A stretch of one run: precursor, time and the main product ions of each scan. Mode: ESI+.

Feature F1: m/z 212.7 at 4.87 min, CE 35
<MZ>166.8 171.3 171.9</MZ>
<y>100 3 8</y>

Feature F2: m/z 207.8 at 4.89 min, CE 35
<MZ>89.1 133.0 137.0 145.0 151.1 152.0 163.2 166.8 177.0 178.1 186.8 189.0 191.1 192.1 202.1 204.2</MZ>
<y>9 18 8 15 45 3 3 100 71 5 4 15 52 4 3 8</y>

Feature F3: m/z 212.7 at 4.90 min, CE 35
<MZ>166.9 171.2 171.9</MZ>
<y>100 2 12</y>

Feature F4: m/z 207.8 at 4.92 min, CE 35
<MZ>89.1 132.5 133.1 134.1 137.1 145.1 151.2 152.2 163.1 166.9 177.0 178.0 187.4 189.2 191.1 192.1 202.1 204.2</MZ>
<y>10 2 20 2 9 16 42 4 2 100 77 4 3 12 48 4 2 9</y>

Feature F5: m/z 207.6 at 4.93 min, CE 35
<MZ>89.1 133.0 134.0 137.1 145.1 151.0 152.2 163.0 166.8 177.1 178.1 186.5 187.2 189.2 190.5 191.1 192.2 202.0 204.2</MZ>
<y>15 34 4 11 19 62 3 5 100 89 8 4 3 19 4 60 5 6 9</y>

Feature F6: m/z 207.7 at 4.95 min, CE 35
<MZ>89.1 133.1 134.1 137.1 145.1 151.1 152.1 163.0 166.9 177.0 178.1 185.8 186.9 189.0 191.0 192.2 202.1 204.1</MZ>
<y>12 26 3 9 18 53 3 3 100 73 5 3 3 15 51 4 4 7</y>

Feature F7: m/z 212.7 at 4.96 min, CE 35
<MZ>166.8 171.4 172.1</MZ>
<y>100 4 8</y>

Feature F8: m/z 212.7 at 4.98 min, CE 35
<MZ>166.9 171.8</MZ>
<y>100 13</y>

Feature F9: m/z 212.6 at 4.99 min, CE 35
<MZ>166.8 171.3 172.0</MZ>
<y>100 3 10</y>

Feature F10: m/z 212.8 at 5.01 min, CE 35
<MZ>166.8 171.9</MZ>
<y>100 11</y>

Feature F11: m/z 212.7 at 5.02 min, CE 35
<MZ>166.8 171.2 171.9</MZ>
<y>100 3 11</y>

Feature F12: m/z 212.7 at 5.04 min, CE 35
<MZ>166.9 171.9</MZ>
<y>100 11</y>

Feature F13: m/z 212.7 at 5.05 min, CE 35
<MZ>166.8 171.9</MZ>
<y>100 11</y>

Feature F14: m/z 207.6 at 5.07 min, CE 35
<MZ>89.1 133.1 134.0 145.1 146.0 151.1 152.1 165.2 166.3 167.0 177.1 178.1 186.1 187.0 187.9 189.1 191.1 194.7 195.9 196.9 203.4 205.1</MZ>
<y>23 49 3 35 5 100 9 5 6 18 21 3 80 59 8 6 14 34 28 6 3 3</y>

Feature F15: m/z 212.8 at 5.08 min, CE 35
<MZ>166.8 171.2 171.9</MZ>
<y>100 2 11</y>

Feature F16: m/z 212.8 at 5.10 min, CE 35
<MZ>166.9 171.3 172.0</MZ>
<y>100 2 11</y>

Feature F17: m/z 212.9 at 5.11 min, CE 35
<MZ>166.8 171.8</MZ>
<y>100 13</y>

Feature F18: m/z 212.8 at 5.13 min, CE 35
<MZ>166.3 167.0 171.2 172.0 191.2</MZ>
<y>6 100 2 12 3</y>

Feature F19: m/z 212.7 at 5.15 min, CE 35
<MZ>166.9 171.3 172.0 191.0</MZ>
<y>100 2 10 2</y>

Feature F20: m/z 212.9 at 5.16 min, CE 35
<MZ>166.9 171.5 172.1 191.2</MZ>
<y>100 4 8 3</y>

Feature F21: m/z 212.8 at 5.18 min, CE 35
<MZ>166.8 172.0 191.3</MZ>
<y>100 12 2</y>

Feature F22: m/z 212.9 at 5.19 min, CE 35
<MZ>166.8 171.2 172.0</MZ>
<y>100 2 11</y>

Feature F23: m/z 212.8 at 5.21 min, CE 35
<MZ>166.9 171.8</MZ>
<y>100 13</y>

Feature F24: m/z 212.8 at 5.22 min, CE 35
<MZ>166.8 171.3 172.0</MZ>
<y>100 4 10</y>

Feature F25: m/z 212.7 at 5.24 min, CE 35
<MZ>166.8 171.9</MZ>
<y>100 12</y>

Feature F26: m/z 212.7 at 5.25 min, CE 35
<MZ>166.8 172.0</MZ>
<y>100 10</y>

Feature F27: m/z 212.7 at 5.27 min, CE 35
<MZ>166.9 171.8</MZ>
<y>100 11</y>

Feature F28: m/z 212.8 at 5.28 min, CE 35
<MZ>166.8 171.3 172.0</MZ>
<y>100 2 10</y>

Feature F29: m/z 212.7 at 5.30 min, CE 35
<MZ>166.8 171.2 172.0</MZ>
<y>100 2 12</y>

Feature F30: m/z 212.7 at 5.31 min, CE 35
<MZ>166.9 171.8</MZ>
<y>100 12</y>

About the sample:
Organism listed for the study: Lotus japonicus
Mass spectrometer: LTQ-FT (Thermo Fisher Scientific)
Run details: ecotype: B-129; organism: Lotus japonicus; tissue: leaf
Dataset: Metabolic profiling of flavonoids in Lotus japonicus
